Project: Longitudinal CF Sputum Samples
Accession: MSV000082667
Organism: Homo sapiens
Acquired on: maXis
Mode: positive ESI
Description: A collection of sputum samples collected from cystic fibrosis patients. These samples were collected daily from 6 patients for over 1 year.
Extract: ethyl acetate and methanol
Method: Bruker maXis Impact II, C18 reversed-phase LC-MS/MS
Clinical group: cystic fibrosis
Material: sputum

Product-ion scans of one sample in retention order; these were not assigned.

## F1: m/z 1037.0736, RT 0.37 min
114.067 5
116.070 68
116.096 5
198.086 4
214.059 5
365.099 5
830.089 5
922.003 100
922.221 4
923.016 17

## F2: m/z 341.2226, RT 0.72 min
110.071 100
129.101 15
185.127 15
188.068 23
191.116 11
229.155 15
236.173 10
274.211 10
276.166 15
280.167 24

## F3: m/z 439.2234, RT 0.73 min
110.070 25
129.099 25
141.102 32
143.116 27
169.096 34
215.137 100
354.169 59
354.671 35
356.143 26
424.142 25

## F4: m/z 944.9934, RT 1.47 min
157.084 100
265.114 50
424.067 50
565.699 80
594.130 51
730.510 66
777.411 64
785.593 59
796.750 50
944.984 98

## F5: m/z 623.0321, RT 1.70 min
212.917 26
233.107 26
429.010 26
475.996 33
478.000 51
540.006 100
541.010 37
558.019 41
615.335 28
623.035 93

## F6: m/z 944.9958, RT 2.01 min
188.068 52
509.256 51
534.739 42
651.144 56
662.084 53
678.648 41
771.860 57
848.060 43
891.469 65
944.996 100

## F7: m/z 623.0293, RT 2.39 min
362.204 22
415.976 26
456.011 34
457.977 32
477.990 69
496.875 22
540.004 67
540.044 38
549.063 22
623.036 100

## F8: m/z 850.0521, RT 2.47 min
189.083 8
332.068 9
527.421 8
638.241 7
644.403 9
654.870 8
699.480 8
808.004 100
809.003 28
850.044 16

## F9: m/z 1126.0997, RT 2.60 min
146.063 7
188.068 64
189.073 11
205.097 100
206.096 12
815.388 7
878.308 7
922.022 30
922.252 6
923.018 14

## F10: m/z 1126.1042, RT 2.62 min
188.070 52
205.095 100
443.256 4
497.228 4
626.294 4
769.977 4
786.353 5
917.805 7
922.015 33
922.996 7

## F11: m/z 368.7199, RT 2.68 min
84.079 17
120.082 9
129.101 100
131.082 11
141.098 10
199.105 10
215.138 11
226.155 26
244.163 29
323.211 9

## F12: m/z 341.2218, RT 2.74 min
110.069 100
120.079 29
175.147 11
185.127 25
199.066 11
205.109 12
229.152 23
274.209 21
280.164 38
315.199 16

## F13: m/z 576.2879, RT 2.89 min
129.100 28
132.098 13
159.075 14
201.123 18
217.117 14
229.151 25
348.167 27
445.155 15
574.276 28
576.289 100

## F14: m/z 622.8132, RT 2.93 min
203.100 100
204.104 15
231.096 9
301.111 10
464.720 16
465.226 11
488.198 9
507.260 12
621.297 9
622.814 9

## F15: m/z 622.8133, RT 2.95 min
203.101 100
204.107 12
231.093 12
301.115 8
441.173 8
464.720 19
465.214 9
507.264 23
621.290 13
622.807 15

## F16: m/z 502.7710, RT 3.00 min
110.069 19
129.103 50
187.106 74
215.136 36
217.085 29
229.152 69
243.133 45
255.105 27
313.184 39
500.272 100

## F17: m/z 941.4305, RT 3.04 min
273.154 100
274.090 11
274.155 11
501.176 8
556.209 10
597.333 16
652.249 10
669.281 45
939.430 11
941.440 40

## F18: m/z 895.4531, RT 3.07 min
215.140 5
229.157 6
253.117 5
457.241 4
665.370 6
666.363 5
676.324 7
693.353 20
893.414 5
895.447 100

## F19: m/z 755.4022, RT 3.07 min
215.140 32
229.155 30
230.114 48
343.198 34
413.218 29
438.229 32
498.302 35
509.262 35
526.298 100
755.399 73

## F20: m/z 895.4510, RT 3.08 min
229.154 7
325.182 5
465.215 5
483.218 9
527.285 5
665.356 10
676.330 11
693.358 26
694.353 8
895.449 100

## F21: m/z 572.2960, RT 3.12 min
132.101 17
187.109 19
203.101 18
215.135 22
229.154 100
230.155 22
231.096 19
243.133 23
245.077 26
507.265 28

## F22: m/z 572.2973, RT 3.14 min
132.102 26
203.102 43
215.137 36
229.154 100
231.097 39
243.133 39
442.230 35
464.718 36
507.267 46
507.766 32

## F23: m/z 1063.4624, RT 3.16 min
274.090 7
366.135 4
468.207 3
629.335 4
649.351 3
732.340 4
934.407 3
999.478 4
1060.511 3
1063.460 100

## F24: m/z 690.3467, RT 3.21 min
157.135 18
185.127 28
201.125 17
251.106 20
268.128 18
286.141 18
435.189 100
436.192 26
506.224 29
690.347 19

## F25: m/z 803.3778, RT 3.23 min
229.152 66
415.256 87
424.217 55
472.277 59
555.201 56
559.311 63
668.284 100
669.289 79
686.300 85
803.372 95

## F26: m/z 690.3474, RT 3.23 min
185.090 27
185.128 17
199.107 12
251.103 32
268.129 21
286.138 15
387.220 13
435.191 100
436.193 19
506.220 17

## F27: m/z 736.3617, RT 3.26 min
244.090 40
285.152 27
306.140 29
323.174 22
414.198 48
528.273 59
571.276 23
693.357 65
719.339 57
736.361 100

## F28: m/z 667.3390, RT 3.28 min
129.100 14
215.136 12
229.160 13
230.112 100
231.115 9
258.141 9
297.153 37
298.159 9
325.150 29
438.235 9

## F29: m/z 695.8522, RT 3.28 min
215.137 26
216.099 22
244.090 40
357.175 51
514.259 41
674.852 25
684.366 27
687.346 21
694.309 19
695.852 100

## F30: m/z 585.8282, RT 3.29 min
129.101 65
136.074 39
215.138 39
229.117 37
229.151 31
244.094 33
340.182 32
457.240 34
472.235 39
585.826 100

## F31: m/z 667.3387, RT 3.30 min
86.095 10
129.102 13
213.085 9
229.154 8
230.112 100
231.115 12
297.154 39
298.156 8
325.150 34
438.233 9

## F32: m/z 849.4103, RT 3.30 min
215.140 5
229.150 7
348.167 10
349.170 3
502.249 23
503.252 6
639.309 4
661.290 5
807.998 11
849.408 100

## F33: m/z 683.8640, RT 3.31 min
129.100 10
229.153 15
230.110 5
470.299 7
472.237 6
483.219 5
674.370 6
675.368 8
682.301 9
683.861 100

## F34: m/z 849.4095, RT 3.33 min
214.113 12
229.154 14
230.114 14
348.164 22
484.268 12
502.255 14
560.247 11
808.003 53
847.409 16
849.407 100

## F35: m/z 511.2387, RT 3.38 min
110.069 17
120.081 49
129.101 21
136.074 100
189.091 15
215.138 28
229.154 16
230.122 12
235.116 15
295.162 22

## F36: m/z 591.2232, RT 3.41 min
120.079 34
159.091 33
173.125 40
183.149 52
188.069 26
201.122 28
211.143 27
215.138 29
240.096 100
387.133 50

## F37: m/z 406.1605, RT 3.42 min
86.097 22
110.067 25
120.079 100
127.084 18
132.100 26
136.074 35
166.080 20
173.130 18
195.073 18
231.115 23

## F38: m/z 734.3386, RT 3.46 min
129.101 13
215.137 4
244.129 4
340.186 8
373.174 4
638.778 4
702.331 4
731.379 7
732.358 10
734.338 100

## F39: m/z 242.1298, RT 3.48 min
115.054 80
116.060 100
117.063 14
133.088 16
151.028 24
152.028 15
153.031 23
168.055 68
169.059 26
170.056 34

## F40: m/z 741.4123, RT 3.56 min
229.152 7
398.165 15
400.220 7
497.238 9
511.250 18
512.258 8
610.318 19
611.318 10
628.327 14
741.412 100

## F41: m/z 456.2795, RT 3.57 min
86.096 12
120.079 24
136.076 11
200.138 19
201.122 24
212.102 16
228.135 11
229.116 12
229.155 100
297.193 14

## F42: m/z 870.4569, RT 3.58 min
215.137 11
398.166 33
497.233 27
511.249 12
628.328 100
629.328 32
640.295 22
739.362 36
740.361 16
870.459 64

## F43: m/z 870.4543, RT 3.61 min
398.166 42
399.173 9
497.233 31
622.287 9
628.327 100
629.334 26
640.297 23
721.352 11
739.366 38
870.454 60

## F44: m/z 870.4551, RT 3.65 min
398.166 51
497.235 29
622.280 11
628.328 100
629.332 31
640.292 21
721.352 12
739.360 27
740.365 13
870.451 53

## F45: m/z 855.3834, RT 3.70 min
182.082 21
350.132 23
368.140 36
531.207 19
532.220 21
741.341 69
742.352 28
853.398 18
853.454 22
855.383 100

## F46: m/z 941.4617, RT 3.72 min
211.142 12
374.206 14
411.258 11
503.247 23
531.210 14
703.365 11
741.343 100
742.348 39
743.349 13
941.460 47

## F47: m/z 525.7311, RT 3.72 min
129.101 84
130.065 36
159.093 35
199.085 44
201.123 35
240.133 31
260.195 51
273.132 100
284.101 36
301.127 34

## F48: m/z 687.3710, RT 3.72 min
120.079 25
169.131 35
197.129 37
227.101 42
229.153 28
326.173 29
423.224 34
588.300 100
589.306 50
687.375 61

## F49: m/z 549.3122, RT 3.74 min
120.079 41
132.101 59
143.116 45
201.120 48
229.117 45
229.154 75
369.177 100
527.314 52
546.299 39
547.303 41

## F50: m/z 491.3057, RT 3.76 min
129.100 16
159.092 9
173.126 9
188.071 11
200.136 28
201.121 26
228.130 14
247.109 10
263.139 100
264.139 21

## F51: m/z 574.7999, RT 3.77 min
120.080 25
136.077 17
166.084 36
229.153 16
279.168 48
406.237 25
420.233 29
478.261 18
502.774 100
503.275 71

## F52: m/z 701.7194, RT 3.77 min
215.138 8
359.174 7
360.156 7
377.183 13
400.218 11
472.251 13
490.269 12
699.331 8
699.399 9
701.718 100

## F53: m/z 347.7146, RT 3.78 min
110.068 32
120.078 25
136.074 100
137.078 30
149.071 24
151.098 51
198.059 43
201.123 26
223.158 21
251.151 40

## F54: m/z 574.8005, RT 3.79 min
86.095 20
120.078 16
166.084 47
201.122 28
215.140 29
279.167 32
406.242 18
492.256 18
502.769 100
503.271 45

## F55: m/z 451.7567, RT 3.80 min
86.094 22
120.079 39
173.127 100
185.054 21
201.123 24
202.082 24
229.153 39
230.076 55
288.202 21
417.243 44

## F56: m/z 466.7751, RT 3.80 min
120.079 21
136.074 44
169.097 18
177.103 26
201.121 100
202.123 21
203.085 22
229.116 22
260.194 29
428.290 27

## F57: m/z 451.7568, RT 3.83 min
173.127 100
174.131 11
201.120 11
237.133 11
254.160 28
302.167 8
351.699 15
384.202 9
401.227 12
449.235 7

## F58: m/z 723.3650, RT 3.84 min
120.079 24
185.163 93
213.159 100
215.138 27
229.153 38
300.187 25
316.112 29
429.195 55
558.236 27
723.365 62

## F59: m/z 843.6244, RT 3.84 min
215.132 5
459.246 6
501.186 8
572.217 11
642.348 5
643.251 10
644.241 5
840.411 7
841.420 10
843.622 100

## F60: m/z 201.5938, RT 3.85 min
79.065 79
84.045 64
112.036 60
121.030 100
135.062 59
142.065 67
152.054 73
178.051 62
191.059 84
195.074 60
